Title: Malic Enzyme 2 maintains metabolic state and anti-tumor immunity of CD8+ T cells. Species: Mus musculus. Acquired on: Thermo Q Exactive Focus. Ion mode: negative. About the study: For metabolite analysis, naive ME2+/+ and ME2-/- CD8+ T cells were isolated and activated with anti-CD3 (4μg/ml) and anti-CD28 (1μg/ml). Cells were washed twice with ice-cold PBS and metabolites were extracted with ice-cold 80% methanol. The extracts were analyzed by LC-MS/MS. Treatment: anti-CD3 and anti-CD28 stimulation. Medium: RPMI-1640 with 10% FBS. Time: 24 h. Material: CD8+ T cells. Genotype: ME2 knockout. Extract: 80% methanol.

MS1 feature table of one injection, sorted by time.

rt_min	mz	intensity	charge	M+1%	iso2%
6.93	878.005	1.6e5	2	88	-
6.95	838.507	5.7e5	-	-	-
6.95	500.643	1.7e5	-	-	-
6.96	799.344	1.8e5	-	-	-
6.96	863.011	1.7e5	-	-	-
6.98	835.511	3.3e5	-	-	-
6.98	443.991	2.5e5	-	-	-
6.98	598.494	2.1e5	-	-	-
6.98	534.327	1.6e5	-	-	-
6.98	879.004	1.4e5	-	-	-
6.99	303.980	9.8e5	-	-	-
6.99	184.038	1.7e5	-	-	-
7.01	658.001	1.9e5	-	-	-
7.02	696.334	1.8e5	-	-	-
7.02	308.936	1.3e5	-	-	-
7.04	246.983	5.5e5	-	-	-
7.04	91.967	3.4e5	-	-	-
7.04	518.989	2.1e5	-	-	-
7.06	551.995	4.8e5	-	-	-
7.06	891.011	4.8e5	-	-	-
7.06	213.017	3.3e5	-	-	-
7.07	768.003	4.1e5	-	-	-
7.07	459.995	1.7e5	-	-	-
7.09	461.992	5.9e5	-	-	-
7.09	302.982	2.9e5	-	-	-
7.09	800.009	2.1e5	-	-	-
7.09	493.967	1.6e5	-	-	-
7.09	892.753	1.4e5	2	90	-
7.09	733.998	1.3e5	-	-	-
7.10	74.940	6.8e5	-	-	-
7.10	839.339	5.7e5	-	-	-
7.10	840.244	2.0e5	-	-	-
7.10	502.320	1.4e5	-	-	-
7.10	902.764	1.4e5	-	-	-
7.12	836.510	6.8e5	-	-	-
7.12	327.486	6.3e5	-	-	-
7.12	696.984	2.1e5	-	-	-
7.12	925.681	1.6e5	-	-	-
7.12	148.062	1.6e5	-	-	-
7.13	331.480	6.3e5	-	-	-
7.13	408.988	5.1e5	-	-	-
7.13	836.344	1.5e5	-	-	-
7.15	782.342	4.0e5	-	-	-
7.15	122.976	3.6e5	-	-	-
7.15	877.261	3.5e5	-	-	-
7.15	892.256	2.1e5	-	-	-
7.15	784.505	1.7e5	-	-	-
7.15	406.991	1.6e5	-	-	-
7.16	875.763	1.9e5	-	-	-
7.16	490.971	1.8e5	-	-	-
7.18	83.025	1.2e6	-	-	-
7.18	553.326	4.6e5	-	-	-
7.18	660.664	2.2e5	-	-	-
7.21	606.330	3.4e5	-	-	-
7.21	568.997	2.5e5	-	-	-
7.21	694.337	2.0e5	-	-	-
7.21	838.335	1.7e5	-	-	-
7.21	695.668	1.7e5	-	-	-
7.22	462.324	2.2e5	-	-	-
7.24	786.336	3.3e5	-	-	-
7.24	429.652	2.4e5	-	-	-
7.24	499.978	2.1e5	-	-	-
7.24	411.318	1.9e5	-	-	-
7.24	215.015	1.5e5	-	-	-
7.24	608.327	1.4e5	-	-	-
7.25	106.041	1.0e6	-	-	-
7.25	876.761	3.7e5	-	-	-
7.25	838.253	2.8e5	-	-	-
7.25	359.461	2.1e5	-	-	-
7.25	326.488	1.9e5	-	-	-
7.25	657.336	1.7e5	-	-	-
7.27	354.987	1.1e6	-	-	-
7.27	552.661	4.7e5	-	-	-
7.28	427.655	4.6e5	-	-	-
7.28	127.944	2.4e5	-	-	-
7.28	866.007	1.5e5	-	-	-
7.30	357.982	7.1e5	-	-	-
7.30	880.256	2.1e5	-	-	-
7.30	461.659	1.6e5	-	-	-
7.30	590.659	1.5e5	-	-	-
7.31	409.321	3.1e5	-	-	-
7.31	604.332	2.5e5	-	-	-
7.31	905.759	1.7e5	-	-	-
7.31	483.321	1.5e5	-	-	-
7.33	428.320	4.1e5	-	-	-
7.33	838.751	2.8e5	-	-	-
7.33	493.486	1.8e5	-	-	-
7.33	502.320	1.4e5	-	-	-
7.34	489.492	6.2e5	-	-	-
7.34	428.986	3.0e5	-	-	-
7.36	836.011	9.7e5	-	-	-
7.36	766.671	5.5e5	-	-	-
7.36	132.868	4.7e5	-	-	-
7.36	463.656	2.4e5	-	-	-
7.36	902.764	1.6e5	-	-	-
7.37	116.935	5.9e5	-	-	-
7.37	515.328	3.6e5	-	-	-
7.37	480.658	3.5e5	-	-	-
7.37	692.006	3.0e5	-	-	-
7.37	125.900	3.0e5	-	-	-
7.37	482.655	2.3e5	-	-	-
7.37	549.998	1.8e5	-	-	-
7.37	878.505	1.4e5	-	-	-
7.37	771.254	1.4e5	-	-	-
7.39	114.936	1.3e6	-	-	-
7.39	737.539	7.3e5	1	36	29
7.39	488.493	4.9e5	-	-	-
7.39	516.659	4.7e5	-	-	-
7.39	332.479	3.6e5	-	-	-
7.39	410.653	2.8e5	-	-	-
7.39	851.757	2.7e5	-	-	-
7.39	125.899	2.4e5	-	-	-
7.39	603.667	1.9e5	-	-	-
7.39	840.324	1.7e5	-	-	-
7.39	695.653	1.7e5	-	-	-
7.39	747.006	1.7e5	-	-	-
7.39	600.972	1.7e5	-	-	-
7.40	123.902	7.1e5	-	-	-
7.40	491.489	4.7e5	-	-	-
7.40	735.523	4.0e5	-	-	-
7.40	543.494	2.6e5	-	-	-
7.40	496.329	2.4e5	-	-	-
7.40	678.997	2.4e5	-	-	-
7.40	837.754	2.2e5	-	-	-
7.40	136.863	1.4e5	-	-	-
7.42	841.337	1.9e5	-	-	-
7.42	501.975	1.4e5	-	-	-
7.42	699.328	1.4e5	-	-	-
7.43	730.670	4.0e5	-	-	-
7.43	596.497	2.5e5	-	-	-
7.43	769.334	2.4e5	-	-	-
7.43	851.258	2.2e5	1	78	-
7.43	499.312	2.0e5	-	-	-
7.43	412.982	1.6e5	-	-	-
7.43	439.484	1.6e5	-	-	-
7.43	761.583	1.4e5	-	-	-
7.43	834.511	1.4e5	-	-	-
7.45	498.326	8.4e5	-	-	-
7.45	463.989	7.1e5	-	-	-
7.45	497.660	6.8e5	-	-	-
7.45	517.991	6.1e5	-	-	-
7.45	517.325	4.5e5	-	-	-
7.45	736.526	1.9e5	-	-	-
7.45	729.006	1.8e5	-	-	-
7.45	698.663	1.8e5	-	-	-
7.45	134.866	1.8e5	-	-	-
7.45	770.000	1.6e5	-	-	-
7.45	639.668	1.6e5	-	-	-
7.45	687.546	1.6e5	-	-	-
7.45	836.259	1.5e5	-	-	-
7.45	555.323	1.4e5	-	-	-
7.47	838.673	7.9e5	-	-	-
7.47	250.055	4.5e5	-	-	-
7.47	134.865	2.7e5	-	-	-
7.47	892.255	2.2e5	1	67	-
7.47	695.003	1.9e5	-	-	-
7.48	125.947	7.3e5	-	-	-
7.48	597.496	2.4e5	-	-	-
7.48	252.974	2.2e5	-	-	-
7.48	839.249	2.0e5	-	-	-
7.48	110.917	2.0e5	-	-	-
7.48	534.327	1.6e5	-	-	-
7.48	300.984	1.4e5	-	-	-
7.50	551.329	4.3e5	-	-	-
7.50	848.763	1.4e5	-	-	-
7.51	106.041	1.5e6	-	-	-
7.51	605.664	3.4e5	-	-	-
7.51	894.007	1.8e5	-	-	-
7.51	691.340	1.4e5	-	-	-
7.53	694.668	1.0e6	-	-	-
7.53	837.010	8.7e5	-	-	-
7.53	516.992	4.2e5	-	-	-
7.53	782.009	2.0e5	-	-	-
7.53	733.332	1.9e5	-	-	-
7.54	623.997	3.6e5	-	-	-
7.54	446.654	3.2e5	-	-	-
7.54	604.998	3.2e5	-	-	-
7.54	659.333	2.4e5	-	-	-
7.54	465.468	2.1e5	-	-	-
7.54	839.658	1.8e5	-	-	-
7.54	608.327	1.5e5	-	-	-
7.54	865.508	1.5e5	-	-	-
7.54	200.174	1.3e5	-	-	-
7.56	874.009	3.6e5	-	-	-
7.56	589.328	2.8e5	-	-	-
7.56	841.004	2.8e5	-	-	-
7.56	461.659	1.4e5	-	-	-
7.57	838.342	2.0e5	-	-	-
7.57	849.262	1.5e5	-	-	-
7.57	625.328	1.4e5	-	-	-
7.57	786.655	1.4e5	-	-	-
7.57	783.506	1.4e5	-	-	-
7.59	894.505	1.6e5	-	-	-
7.59	875.264	1.5e5	-	-	-
7.60	438.486	3.0e5	-	-	-
7.60	641.665	3.0e5	-	-	-
7.60	514.662	2.3e5	-	-	-
7.62	108.920	5.0e5	-	-	-
7.62	444.657	3.7e5	-	-	-
7.62	801.341	3.3e5	-	-	-
